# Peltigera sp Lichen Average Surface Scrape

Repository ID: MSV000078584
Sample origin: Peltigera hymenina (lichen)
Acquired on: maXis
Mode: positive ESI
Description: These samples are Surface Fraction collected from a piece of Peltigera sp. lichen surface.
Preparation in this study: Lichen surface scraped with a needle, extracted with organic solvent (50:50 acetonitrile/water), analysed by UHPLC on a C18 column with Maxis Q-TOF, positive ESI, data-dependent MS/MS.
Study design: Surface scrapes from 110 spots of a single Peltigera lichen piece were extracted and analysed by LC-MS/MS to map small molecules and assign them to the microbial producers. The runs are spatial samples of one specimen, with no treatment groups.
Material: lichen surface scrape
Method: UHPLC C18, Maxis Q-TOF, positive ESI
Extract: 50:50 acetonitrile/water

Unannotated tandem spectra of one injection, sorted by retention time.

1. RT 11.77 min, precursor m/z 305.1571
{"ions": [[72.0259,9],[130.9947,6],[149.0201,5],[198.8929,5],[198.9574,5],[200.8654,7],[215.8597,5],[234.9862,7],[237.8690,6],[243.1626,7],[243.8956,5],[245.8952,6],[255.8787,5],[261.9281,5],[263.9045,6],[264.9064,6],[275.1295,7],[277.9992,8],[280.8611,5],[287.9188,7],[290.3080,7],[294.9828,5],[300.2429,5],[305.1577,100]]}

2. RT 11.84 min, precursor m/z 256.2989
{"ions": [[111.1186,6],[116.8878,5],[135.1036,9],[137.1424,6],[144.1767,6],[148.1923,8],[150.9061,6],[162.8447,8],[168.9300,8],[169.9326,7],[171.9102,7],[183.9062,6],[185.9051,6],[190.9208,6],[193.1632,7],[194.0577,6],[195.1739,7],[195.1989,6],[195.9113,17],[203.9413,9],[204.1730,6],[212.2020,8],[212.8926,6],[213.9233,13],[214.8427,7],[222.1770,8],[223.1898,7],[231.9286,7],[232.2750,9],[233.9342,8],[236.9395,14],[237.9328,6],[240.1453,7],[240.1908,26],[254.1648,7],[256.2988,100]]}

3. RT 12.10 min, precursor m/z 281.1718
{"ions": [[78.8967,4],[92.0986,4],[133.0884,4],[148.9180,5],[156.8888,4],[159.1129,4],[169.1996,6],[171.0612,5],[172.0646,12],[173.0712,3],[177.1005,4],[185.9978,5],[195.9091,4],[196.1321,4],[198.9209,4],[201.8991,4],[203.1226,5],[208.9476,5],[211.0618,4],[213.9153,5],[214.9162,3],[215.9270,4],[219.1236,4],[225.1110,8],[225.1801,5],[238.2375,5],[239.0923,3],[239.1477,5],[250.8700,4],[263.1019,4],[266.2427,4],[279.0898,5],[279.1139,5],[279.1555,4],[279.1984,3],[281.1717,100]]}

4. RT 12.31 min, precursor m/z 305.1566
{"ions": [[47.9737,9],[120.9200,9],[125.0540,6],[131.9734,8],[163.0225,7],[173.0838,8],[190.8630,7],[195.8556,6],[200.8704,8],[204.8617,6],[209.8773,9],[217.1447,10],[218.8668,6],[259.1100,8],[263.9040,7],[267.9170,10],[280.8702,7],[281.9079,7],[282.9180,8],[285.9827,7],[302.7129,7],[303.1597,8],[305.1570,100]]}

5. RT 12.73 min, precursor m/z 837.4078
{"ions": [[153.0824,4],[173.0679,4],[329.2662,4],[337.1973,3],[346.1702,4],[451.7550,4],[486.8719,3],[513.2989,5],[515.2980,3],[619.6562,3],[669.1699,4],[675.3599,3],[676.3530,4],[677.3583,4],[750.4680,4],[766.2418,4],[815.1953,4],[821.3041,4],[837.4062,100]]}

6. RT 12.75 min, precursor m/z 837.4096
{"ions": [[226.9488,3],[287.1954,4],[330.2637,4],[331.2809,5],[347.1151,5],[353.2756,4],[409.1654,4],[455.3027,3],[495.3004,5],[504.7086,3],[513.3004,4],[515.3297,5],[530.7783,4],[539.2950,4],[607.7336,5],[627.5879,4],[639.3496,4],[661.9763,5],[674.2354,4],[675.3473,6],[676.3663,3],[677.3656,4],[695.0343,3],[719.5834,4],[720.5660,4],[723.6735,4],[732.1900,3],[739.6679,4],[742.6263,4],[743.8364,5],[745.4820,4],[751.9900,4],[762.5110,3],[799.9752,4],[800.1666,5],[837.4065,100]]}

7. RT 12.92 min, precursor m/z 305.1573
{"ions": [[49.9848,4],[99.9841,3],[123.1137,3],[160.9094,3],[167.1106,3],[168.9346,3],[189.8738,3],[191.1154,3],[194.0404,3],[201.8582,5],[208.8888,3],[212.2326,4],[219.0044,4],[219.8653,3],[239.1695,2],[245.0785,3],[245.8873,4],[246.0091,3],[246.0840,3],[246.8840,3],[250.1533,3],[253.8531,3],[263.9079,3],[269.9365,4],[279.7790,4],[280.8659,3],[282.9171,3],[284.8688,3],[294.8749,4],[298.8149,3],[303.0998,3],[303.1622,3],[305.1554,100]]}

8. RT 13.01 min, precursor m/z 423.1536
{"ions": [[121.0973,7],[144.9921,7],[150.9647,7],[198.1407,7],[199.0869,13],[204.8931,6],[209.1369,8],[213.1017,11],[227.1179,7],[228.0898,7],[229.1280,7],[241.0992,6],[243.1153,7],[244.1187,7],[246.0349,8],[254.0787,7],[258.1273,6],[266.1120,7],[271.1125,8],[277.8358,6],[286.1300,19],[292.1140,6],[293.1013,6],[307.8386,7],[313.2010,7],[328.2019,7],[336.0838,7],[346.1705,18],[352.1619,7],[355.1787,7],[382.2201,9],[382.2746,8],[392.8101,7],[420.2834,7],[421.1407,7],[423.1522,100]]}

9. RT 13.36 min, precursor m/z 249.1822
{"ions": [[97.9826,8],[107.0837,6],[107.9650,6],[112.1091,6],[124.1118,7],[135.1188,12],[139.0698,7],[139.9819,8],[143.1266,8],[153.1270,7],[167.1411,5],[177.9010,6],[181.0472,7],[190.9280,7],[196.0229,10],[197.9140,9],[203.9428,7],[206.8007,6],[207.0498,7],[208.2037,19],[209.1889,11],[222.0165,6],[226.9528,8],[249.1811,100]]}

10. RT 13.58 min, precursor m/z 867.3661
{"ions": [[85.9401,5],[453.1675,100],[454.1721,32],[455.1702,22]]}

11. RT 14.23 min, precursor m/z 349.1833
{"ions": [[220.1407,7],[227.9967,6],[237.8714,7],[268.2657,6],[281.9113,6],[282.8493,7],[284.7388,7],[347.1600,9],[347.2400,6],[349.1834,100]]}

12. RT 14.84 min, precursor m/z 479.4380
{"ions": [[137.9758,12],[173.0788,10],[177.1531,9],[210.9948,12],[225.1376,16],[250.9636,9],[254.9144,9],[288.9288,10],[306.8479,10],[311.9205,9],[321.3239,30],[322.3248,10],[324.6889,14],[324.9365,10],[340.0694,9],[354.9427,12],[390.1877,9],[402.2389,9],[406.2606,8],[418.1322,11],[421.1615,9],[421.3585,14],[422.3578,18],[430.9475,9],[431.7738,9],[436.9713,10],[437.7164,8],[460.0980,12],[461.3654,9],[461.4306,37],[462.4308,15],[476.2967,12],[477.3433,8],[477.4054,10],[477.4788,10],[479.4385,100]]}

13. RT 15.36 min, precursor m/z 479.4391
{"ions": [[113.0996,7],[120.0418,7],[195.0933,6],[214.9157,6],[221.0068,8],[222.9164,7],[231.1057,7],[243.9385,8],[245.1090,8],[249.7924,7],[253.9365,7],[296.2482,9],[309.0412,6],[314.8130,8],[321.3277,21],[322.3306,9],[323.1987,7],[354.3654,9],[392.6526,6],[403.1614,6],[404.9578,7],[405.3624,6],[418.4292,6],[421.1982,6],[421.3612,27],[422.3459,13],[432.8165,6],[434.1923,7],[441.3004,6],[459.2871,7],[461.4266,61],[462.4315,15],[463.4258,11],[477.3309,7],[477.4174,12],[479.4384,100]]}

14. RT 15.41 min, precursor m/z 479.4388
{"ions": [[125.1088,9],[153.0456,5],[177.1291,4],[181.0768,5],[223.1332,4],[225.1386,5],[226.1411,9],[233.1767,4],[263.2076,4],[299.3391,4],[321.3251,17],[322.3338,5],[348.4182,4],[352.0013,4],[389.0642,5],[421.3582,20],[422.1583,4],[422.3591,5],[423.3778,5],[424.3735,4],[426.3438,5],[430.7855,4],[432.7623,4],[441.2917,5],[461.4274,33],[461.7640,4],[462.4290,12],[463.1722,6],[463.4288,4],[463.4502,4],[477.3456,5],[477.4562,5],[479.4373,100]]}

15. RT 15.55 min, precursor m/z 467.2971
{"ions": [[99.9849,6],[198.9632,4],[225.1932,4],[226.9588,5],[264.9552,4],[266.0968,5],[273.8832,4],[311.1135,5],[316.1149,4],[331.2173,5],[331.9562,5],[353.1238,5],[360.7078,4],[365.1516,4],[370.8443,4],[407.3456,4],[411.8127,4],[426.9458,5],[429.2230,9],[430.4816,7],[431.3864,5],[432.3418,4],[438.8010,4],[440.8295,4],[460.9152,4],[461.6761,4],[465.2693,6],[465.4256,5],[467.2988,100]]}

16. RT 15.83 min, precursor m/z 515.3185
{"ions": [[173.0729,7],[224.8693,6],[229.9355,6],[243.9408,7],[261.1155,8],[320.8618,6],[362.9240,7],[371.1639,7],[401.2202,6],[414.7150,7],[449.3125,5],[460.0623,5],[489.8091,5],[492.1553,6],[495.0073,6],[503.2422,6],[513.3582,10],[515.3157,100]]}

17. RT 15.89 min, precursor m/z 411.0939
{"ions": [[139.0979,8],[163.0276,11],[168.9663,8],[200.0083,9],[221.9577,11],[222.1386,11],[241.0561,9],[250.1700,8],[253.1158,8],[292.8694,8],[316.2980,9],[317.2863,8],[394.4847,10],[395.0107,10],[409.2654,12],[411.0952,100]]}

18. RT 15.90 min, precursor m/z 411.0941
{"ions": [[148.0685,6],[220.2791,6],[221.9602,6],[286.0160,5],[299.0082,5],[300.8696,6],[301.1320,5],[309.9090,6],[312.9330,5],[317.2963,7],[319.7544,6],[335.0553,6],[344.2029,9],[347.2671,7],[360.7097,6],[371.1548,7],[411.0925,100]]}

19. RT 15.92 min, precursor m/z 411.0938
{"ions": [[130.1503,3],[148.0611,8],[186.9427,4],[213.0170,4],[223.1031,4],[241.1389,3],[244.1120,3],[261.1253,5],[279.0374,3],[281.2627,4],[283.2322,4],[285.3295,5],[285.7062,4],[315.1125,4],[329.9126,5],[338.3199,3],[342.2410,3],[344.9415,3],[353.2115,3],[371.1424,4],[372.9707,3],[375.2166,5],[384.1947,4],[388.6706,3],[392.9632,4],[409.1448,3],[409.1814,4],[411.0910,100]]}

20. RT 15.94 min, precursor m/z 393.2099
{"ions": [[208.9782,7],[224.0614,5],[224.8771,7],[225.0725,7],[226.0589,7],[227.0447,8],[249.8389,6],[261.0835,7],[265.0055,6],[277.0959,6],[285.0539,6],[297.0907,9],[300.0511,5],[301.0627,6],[303.8977,9],[335.7914,6],[338.2504,6],[346.0514,7],[346.7885,7],[351.1572,6],[369.7314,7],[373.1569,9],[376.7680,6],[381.7253,8],[390.2870,13],[391.2410,6],[393.2054,100]]}

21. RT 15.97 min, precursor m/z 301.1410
{"ions": [[98.0579,1],[112.9688,2],[125.1327,1],[162.0184,1],[162.9088,1],[172.0832,3],[175.9109,2],[197.8867,1],[199.8571,1],[215.8864,2],[226.9020,1],[226.9230,2],[235.2459,1],[239.1542,1],[245.0759,8],[256.2453,2],[264.2302,2],[276.8758,2],[276.9321,2],[283.0163,2],[298.9033,2],[299.0678,2],[299.2165,1],[301.1411,100]]}

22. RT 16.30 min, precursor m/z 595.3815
{"ions": [[162.9007,4],[177.1081,3],[181.7898,3],[184.8860,4],[199.0918,4],[199.1255,6],[226.9462,5],[247.8993,4],[253.1570,6],[271.1521,5],[314.2778,4],[337.2788,3],[349.2035,3],[389.8615,3],[492.9521,4],[494.5000,4],[510.2782,4],[519.6908,4],[593.3549,4],[595.3799,100]]}

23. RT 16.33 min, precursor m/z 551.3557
{"ions": [[127.0384,4],[156.0819,6],[157.0781,5],[158.9620,5],[171.0737,6],[199.0947,8],[226.9457,5],[243.1249,4],[253.2173,4],[261.8858,4],[271.1490,5],[272.1528,4],[273.2045,5],[273.2473,5],[287.1434,3],[331.1583,5],[332.1807,5],[349.2105,4],[361.1947,4],[370.0428,4],[389.7753,5],[394.9398,6],[401.3215,4],[466.2460,4],[486.7677,4],[509.0383,4],[510.9846,4],[533.5159,6],[543.6730,6],[548.4494,4],[549.2281,6],[551.3560,100]]}

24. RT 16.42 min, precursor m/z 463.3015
{"ions": [[133.0966,5],[138.1774,4],[185.8840,5],[186.0903,4],[199.1232,4],[200.0962,6],[244.0978,5],[287.2473,4],[321.8593,4],[325.0630,4],[329.0475,5],[331.9783,4],[349.1890,4],[369.3892,4],[382.1982,5],[394.0987,5],[394.3358,5],[396.7305,4],[401.9926,5],[405.2404,4],[420.8483,4],[422.1640,6],[432.2715,5],[443.2329,5],[447.4216,5],[448.2865,5],[460.2701,5],[461.2271,5],[461.2894,5],[463.3029,100]]}

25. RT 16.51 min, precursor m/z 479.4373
{"ions": [[97.0432,3],[116.8921,4],[125.1061,8],[158.1424,3],[171.8137,5],[175.0300,4],[225.1399,9],[227.1511,4],[233.0523,4],[266.8237,3],[294.9445,4],[300.8460,3],[306.2172,4],[321.3208,3],[330.2028,5],[347.3902,4],[351.1544,3],[404.6654,4],[409.1419,3],[411.3349,3],[421.3542,5],[423.6813,3],[432.3198,4],[441.2954,4],[457.7742,5],[460.4225,3],[460.5463,3],[461.4253,40],[462.4290,19],[463.4169,7],[467.2809,5],[477.2765,4],[477.3200,3],[477.4201,4],[479.4383,100]]}

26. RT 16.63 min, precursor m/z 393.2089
{"ions": [[147.1163,8],[149.0223,9],[149.1219,9],[172.9820,7],[200.0225,8],[218.0993,8],[224.0890,7],[224.8703,8],[226.9643,7],[232.1964,7],[258.1086,8],[317.3008,7],[324.8434,8],[343.7688,7],[345.6676,11],[350.1857,10],[354.1148,8],[369.7098,8],[375.7656,7],[390.3026,7],[393.2115,100]]}

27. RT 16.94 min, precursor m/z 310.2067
{"ions": [[144.9946,15],[152.0487,15],[166.0529,15],[180.1458,13],[197.1196,14],[205.9801,13],[212.8636,19],[221.1518,13],[227.0391,14],[239.1625,16],[249.1103,14],[267.0611,18],[268.0019,13],[276.2723,14],[289.7345,14],[293.1765,12],[303.0352,19],[304.1877,14],[305.8724,14],[310.2066,100]]}

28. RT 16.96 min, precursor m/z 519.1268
{"ions": [[65.0402,7],[86.0691,5],[113.0381,8],[119.1167,6],[120.9221,7],[168.0928,6],[173.0179,31],[187.0369,100],[188.0349,13],[205.0526,7],[222.0138,6],[227.0449,5],[229.1580,5],[277.1726,5],[299.2116,6],[308.8905,6],[309.2019,6],[310.1931,6],[337.0698,10],[338.0679,6],[340.2048,7],[355.0762,16],[355.1073,6],[370.0995,8],[373.0960,6],[374.0967,5],[382.9402,7],[387.2599,7],[453.1566,8],[455.1119,5],[505.2367,6],[505.4111,5],[516.3651,6],[516.4446,5],[517.2021,5],[519.1339,7]]}

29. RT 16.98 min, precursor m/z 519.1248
{"ions": [[60.9759,5],[99.9507,5],[108.9038,5],[173.0202,29],[187.0357,100],[188.0382,10],[191.0227,4],[205.0465,7],[207.0956,4],[207.9988,5],[221.8420,5],[337.0677,13],[338.0646,7],[373.0947,4],[374.0855,4],[386.1175,6],[437.9287,4],[454.2678,4],[461.1787,4],[508.9302,4],[517.3672,9],[517.4091,6]]}

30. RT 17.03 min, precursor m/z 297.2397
{"ions": [[100.9178,6],[151.0402,6],[165.0639,7],[184.8910,5],[228.9888,6],[236.9446,5],[238.0857,7],[238.9064,6],[239.1556,5],[239.2264,5],[249.2854,7],[265.0166,3],[268.8358,7],[279.2268,6],[281.0490,5],[281.8671,9],[287.2928,5],[295.2581,5],[297.2380,100]]}

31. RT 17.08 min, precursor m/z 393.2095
{"ions": [[152.0891,8],[196.0002,6],[223.1600,7],[230.9812,5],[257.0569,5],[259.9368,7],[262.1750,8],[277.1888,6],[293.2849,7],[297.2392,6],[330.2382,8],[333.1998,6],[347.2336,5],[374.1689,7],[374.2998,5],[382.3635,7],[389.7702,6],[391.2884,7],[393.2085,100]]}

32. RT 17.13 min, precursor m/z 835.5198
{"ions": [[133.9813,10],[147.0819,11],[158.9589,9],[158.9765,10],[173.0778,100],[174.0837,11],[175.1187,9],[226.9406,15],[275.1776,8],[401.9264,10],[423.2500,8],[423.3687,13],[469.9163,8],[505.2357,9],[566.8751,8],[571.4631,8],[685.4165,10],[749.8347,9],[750.3362,9],[768.5234,8],[804.9808,11],[831.7169,8],[832.5551,9],[833.7258,6],[833.7656,5]]}

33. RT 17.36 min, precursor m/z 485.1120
{"ions": [[151.0188,3],[235.9266,3],[253.7561,4],[337.1179,3],[339.3544,2],[340.2790,2],[355.2319,3],[356.7566,3],[357.2304,4],[376.2134,3],[394.2481,4],[400.1146,3],[404.7901,2],[414.7980,3],[422.3923,2],[423.3459,2],[432.9620,2],[434.6782,3],[434.9563,3],[441.2996,3],[452.2387,3],[452.2979,3],[453.3017,3],[455.5121,3],[460.8459,4],[464.4205,3],[468.5644,4],[480.6834,5],[481.7924,3],[482.2824,11],[482.3148,3],[482.3430,7],[482.4426,5],[482.7802,3],[483.2929,5],[485.1132,100]]}

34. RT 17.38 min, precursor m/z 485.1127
{"ions": [[226.9457,4],[264.2481,2],[278.0246,2],[289.0738,3],[299.2699,2],[300.0555,2],[313.2782,2],[325.0291,2],[340.8105,2],[358.2871,2],[358.3669,2],[377.8780,2],[391.0563,2],[401.4641,2],[405.8467,2],[406.7814,2],[418.2494,2],[431.9549,2],[440.6602,2],[445.6713,2],[445.9192,3],[452.6903,2],[455.2729,2],[473.1452,2],[476.8844,2],[478.8640,2],[479.7355,2],[482.2812,2],[482.8166,2],[483.1199,2],[483.3711,2],[485.1113,100]]}

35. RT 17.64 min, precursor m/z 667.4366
{"ions": [[135.0040,5],[148.9758,6],[221.1327,6],[226.9458,6],[279.9761,5],[281.1729,6],[293.0841,5],[296.0422,5],[316.2763,5],[319.2316,5],[329.2518,5],[351.7695,6],[384.1422,6],[411.3867,5],[441.1995,6],[453.4064,5],[495.2675,10],[496.2690,11],[497.2336,5],[511.3524,6],[591.7904,5],[592.9675,5],[599.2166,5],[599.4460,100],[599.6941,5],[599.8647,7],[600.4540,21],[601.5703,6],[603.4246,5],[621.4285,17],[636.8761,6],[637.3785,7],[664.3904,6],[664.4522,12],[665.3501,5],[665.4425,6]]}

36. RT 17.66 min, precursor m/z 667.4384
{"ions": [[184.0701,6],[217.1070,6],[226.9563,5],[253.1604,5],[277.1766,5],[283.2668,4],[307.1098,5],[307.9301,6],[309.2971,5],[311.3131,6],[316.2737,6],[383.1748,6],[407.0317,4],[439.2150,5],[463.3275,6],[468.9049,4],[477.2293,5],[495.2527,5],[496.2750,7],[496.9821,5],[566.7407,6],[568.4430,5],[599.4502,100],[600.4557,45],[601.4492,6],[602.4675,4],[607.4116,4],[621.4384,13],[622.4318,7],[624.4227,5],[637.2798,4],[663.4797,5],[664.4443,5],[665.4613,5]]}

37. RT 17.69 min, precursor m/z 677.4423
{"ions": [[145.0191,7],[184.8923,7],[185.0249,8],[197.0393,9],[197.0589,9],[205.1220,8],[215.0362,8],[226.9436,7],[241.0818,8],[249.1049,7],[285.1331,7],[311.1847,8],[337.1882,7],[367.2199,9],[387.1795,7],[421.3632,9],[434.3018,7],[439.3434,7],[469.3112,7],[471.3173,7],[495.2806,7],[517.3223,7],[528.3445,7],[580.8106,7],[617.5499,7],[621.9548,7],[630.3862,7],[631.3713,9],[631.4161,7],[633.3805,18],[634.4045,7],[657.6475,7],[673.5002,14],[675.4452,14],[675.4965,9],[677.4431,100]]}

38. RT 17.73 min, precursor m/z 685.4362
{"ions": [[137.0074,7],[226.9577,9],[230.9364,7],[231.1512,9],[233.1709,9],[382.3685,13],[411.2019,7],[429.2714,8],[431.2985,7],[469.3442,7],[533.4239,7],[538.8110,10],[550.1986,7],[560.4937,8],[570.8223,8],[584.3781,8],[587.4035,9],[599.1642,8],[599.4562,11],[599.4747,10],[601.4756,9],[602.4376,10],[614.7764,8],[615.4147,7],[628.0979,7],[638.3550,8],[681.4655,7],[683.4248,7],[685.4322,100]]}

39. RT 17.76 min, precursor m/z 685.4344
{"ions": [[104.0512,8],[139.9467,8],[184.8972,10],[231.1635,7],[273.1815,9],[294.9311,7],[298.2731,8],[371.1042,9],[389.2530,10],[399.2192,8],[405.1785,7],[415.2358,9],[431.7369,10],[443.1090,7],[493.2089,7],[508.4145,7],[533.1989,8],[545.3172,7],[548.1514,8],[571.1080,7],[599.4490,20],[600.4708,7],[601.0806,6],[606.4014,11],[632.8158,8],[634.3788,7],[639.3890,5],[642.9951,7],[647.8441,7],[652.5944,8],[671.6443,6],[683.4412,6],[685.4341,100]]}

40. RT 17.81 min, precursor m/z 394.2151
{"ions": [[138.0955,67],[180.0663,66],[226.9529,58],[242.9115,54],[250.7221,73],[270.1445,57],[351.1519,73],[370.8329,64],[374.8912,57],[378.2785,72],[381.3272,58],[388.8613,91],[394.2112,100]]}
